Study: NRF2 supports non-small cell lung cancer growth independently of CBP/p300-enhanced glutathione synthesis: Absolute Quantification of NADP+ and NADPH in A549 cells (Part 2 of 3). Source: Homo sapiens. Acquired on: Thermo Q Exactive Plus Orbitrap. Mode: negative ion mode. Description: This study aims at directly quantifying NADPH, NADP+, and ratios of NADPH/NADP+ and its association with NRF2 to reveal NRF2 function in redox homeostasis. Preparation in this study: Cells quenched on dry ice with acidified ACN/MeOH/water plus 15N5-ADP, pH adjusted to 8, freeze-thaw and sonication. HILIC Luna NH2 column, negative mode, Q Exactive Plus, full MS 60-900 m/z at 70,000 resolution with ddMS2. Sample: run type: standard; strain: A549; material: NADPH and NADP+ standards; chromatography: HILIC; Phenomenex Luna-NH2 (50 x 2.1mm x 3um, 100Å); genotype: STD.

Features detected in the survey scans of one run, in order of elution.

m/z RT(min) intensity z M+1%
217.027 6.99 3.4e4 - -
73.030 7.00 4.3e5 - -
76.970 7.00 3.4e5 - -
172.952 7.00 7.3e4 - -
172.965 7.00 6.6e4 - -
155.951 7.02 2.8e4 - -
132.982 7.02 4.6e5 1 2
60.020 7.04 4.3e4 - -
73.030 7.04 4.3e5 - -
132.982 7.05 4.3e5 - -
61.988 7.07 9.6e5 - -
132.982 7.07 4.4e5 - -
155.947 7.07 1.5e6 - -
76.970 7.07 3.1e5 - -
141.023 7.07 2.6e5 - -
73.030 7.08 4.1e5 - -
99.007 7.09 1.8e5 - -
217.027 7.10 2.8e4 - -
132.982 7.10 4.4e5 - -
143.021 7.11 3.0e5 - -
73.030 7.11 4.3e5 - -
156.944 7.12 1.1e6 - -
175.043 7.12 9.6e5 - -
141.012 7.12 3.0e5 - -
172.950 7.12 6.8e4 - -
116.929 7.12 2.5e5 - -
89.025 7.12 1.8e5 - -
216.983 7.14 4.1e4 - -
155.947 7.15 1.5e6 - -
73.030 7.16 3.8e5 - -
76.970 7.17 2.8e5 - -
172.966 7.17 6.9e4 - -
216.979 7.17 2.8e4 - -
155.947 7.18 1.5e6 - -
94.981 7.18 1.1e6 - -
73.030 7.18 4.2e5 - -
155.947 7.19 1.6e6 - -
94.981 7.19 1.2e6 - -
61.988 7.19 9.9e5 - -
141.012 7.19 3.2e5 1 9
173.962 7.20 3.1e4 - -
76.970 7.21 3.0e5 - -
117.020 7.21 7.0e4 - -
216.983 7.21 3.7e4 - -
155.947 7.22 1.5e6 - -
156.944 7.23 9.6e5 - -
142.020 7.24 1.5e6 - -
61.988 7.24 9.5e5 - -
141.022 7.24 2.2e5 - -
217.023 7.24 4.0e4 - -
132.982 7.25 4.4e5 - -
73.030 7.25 4.3e5 - -
94.981 7.26 1.1e6 - -
156.944 7.26 1.1e6 - -
143.021 7.26 3.0e5 - -
76.970 7.26 3.0e5 - -
141.013 7.26 3.0e5 - -
142.020 7.27 1.5e6 - -
61.988 7.28 1.0e6 - -
132.982 7.28 4.8e5 - -
76.970 7.28 3.4e5 - -
173.961 7.28 2.9e4 - -
154.942 7.29 1.3e5 - -
299.013 7.29 3.1e4 - -
216.983 7.30 3.9e4 - -
94.981 7.31 1.1e6 - -
61.988 7.31 9.5e5 - -
217.026 7.31 3.1e4 - -
154.958 7.32 3.0e4 - -
156.944 7.32 1.0e6 - -
73.030 7.32 4.1e5 - -
216.977 7.33 2.8e4 - -
154.942 7.33 1.2e5 - -
141.028 7.33 3.9e4 - -
94.981 7.34 1.0e6 - -
141.012 7.36 2.8e5 - -
142.017 7.36 8.2e4 - -
143.021 7.37 3.0e5 - -
172.966 7.37 6.9e4 - -
96.978 7.37 3.5e4 - -
217.027 7.37 3.1e4 - -
94.981 7.38 1.1e6 - -
76.970 7.38 3.2e5 - -
73.030 7.38 4.0e5 - -
299.013 7.38 3.1e4 - -
99.007 7.39 2.2e5 - -
173.962 7.39 3.1e4 - -
94.981 7.40 1.1e6 - -
61.988 7.40 9.7e5 - -
141.023 7.40 2.6e5 - -
99.007 7.40 2.0e5 - -
232.937 7.40 2.7e4 - -
156.944 7.41 1.0e6 - -
175.043 7.41 9.5e5 - -
68.996 7.41 1.2e5 - -
141.012 7.41 2.9e5 - -
120.022 7.42 1.4e5 - -
216.979 7.43 2.9e4 - -
73.030 7.44 4.1e5 - -
141.013 7.44 2.8e5 - -
117.020 7.45 6.0e4 - -
173.961 7.46 3.9e4 - -
61.988 7.46 9.4e5 - -
120.022 7.46 2.3e5 - -
172.948 7.46 3.4e4 - -
76.970 7.47 3.0e5 - -
143.021 7.48 3.0e5 - -
60.020 7.48 4.0e4 - -
73.030 7.48 4.0e5 - -
142.017 7.48 2.5e5 - -
76.970 7.48 2.4e5 - -
172.966 7.48 6.0e4 - -
141.029 7.48 3.5e4 - -
141.032 7.48 2.9e4 - -
217.028 7.48 2.8e4 - -
120.022 7.49 2.9e5 - -
175.043 7.49 9.2e5 - -
120.022 7.50 3.1e5 - -
96.978 7.50 3.0e4 - -
61.988 7.51 9.4e5 - -
73.030 7.51 4.1e5 - -
132.982 7.52 4.4e5 - -
142.017 7.52 4.0e5 - -
120.022 7.53 4.4e5 - -
143.021 7.53 2.9e5 - -
172.966 7.53 6.8e4 - -
73.030 7.53 4.1e5 - -
94.981 7.54 1.1e6 - -
614.986 7.54 4.8e4 - -
120.524 7.54 9.4e4 - -
154.958 7.54 3.9e4 - -
155.947 7.55 1.5e6 - -
172.967 7.55 5.3e4 - -
216.979 7.55 3.0e4 - -
172.970 7.55 2.9e4 - -
142.017 7.56 5.0e5 - -
143.021 7.56 2.9e5 - -
120.022 7.57 6.1e5 - -
61.988 7.57 9.5e5 - -
76.970 7.57 2.9e5 - -
141.012 7.58 3.0e5 - -
205.013 7.58 1.3e5 - -
94.981 7.59 1.1e6 - -
175.043 7.59 9.6e5 - -
142.017 7.59 5.5e5 - -
132.982 7.59 4.5e5 - -
285.040 7.59 2.6e5 1 17
351.012 7.59 8.7e4 1 21
232.913 7.59 2.9e4 - -
164.012 7.59 1.5e6 2 19
120.022 7.59 6.4e5 - -
73.030 7.59 3.9e5 - -
196.053 7.59 1.2e5 1 16
241.050 7.59 1.2e5 - -
142.518 7.59 9.9e4 - -
172.951 7.60 8.0e4 - -
141.028 7.60 3.7e4 - -
155.947 7.61 1.6e6 - -
156.944 7.61 1.1e6 - -
76.970 7.61 3.1e5 - -
331.036 7.61 5.2e4 - -
61.988 7.62 9.8e5 - -
197.061 7.62 3.6e4 - -
73.030 7.64 4.2e5 - -
94.981 7.65 1.1e6 - -
156.944 7.66 1.1e6 - -
132.982 7.66 4.5e5 - -
143.021 7.66 2.9e5 - -
173.962 7.66 3.5e4 - -
172.965 7.66 6.6e4 - -
352.858 7.66 3.4e4 - -
243.033 7.68 4.5e4 - -
141.013 7.70 2.9e5 - -
299.013 7.70 3.1e4 - -
155.947 7.70 1.5e6 - -
175.043 7.70 9.5e5 - -
73.030 7.70 4.2e5 - -
143.021 7.70 3.0e5 - -
94.981 7.71 1.1e6 - -
217.023 7.71 3.2e4 - -
202.030 7.72 4.2e4 - -
157.036 7.72 3.1e4 - -
155.002 7.73 3.9e5 - -
175.003 7.73 4.1e4 - -
61.988 7.74 1.0e6 - -
76.970 7.74 3.0e5 - -
143.021 7.74 3.0e5 - -
141.013 7.74 2.6e5 - -
217.032 7.75 2.7e4 - -
132.982 7.75 4.5e5 - -
155.947 7.76 1.6e6 - -
175.043 7.76 9.7e5 - -
76.970 7.76 3.2e5 - -
141.012 7.79 3.2e5 - -
172.950 7.79 8.4e4 - -
216.982 7.79 4.0e4 - -
73.030 7.79 4.2e5 - -
60.020 7.80 6.1e4 - -
217.026 7.80 3.1e4 - -
156.944 7.81 1.0e6 - -
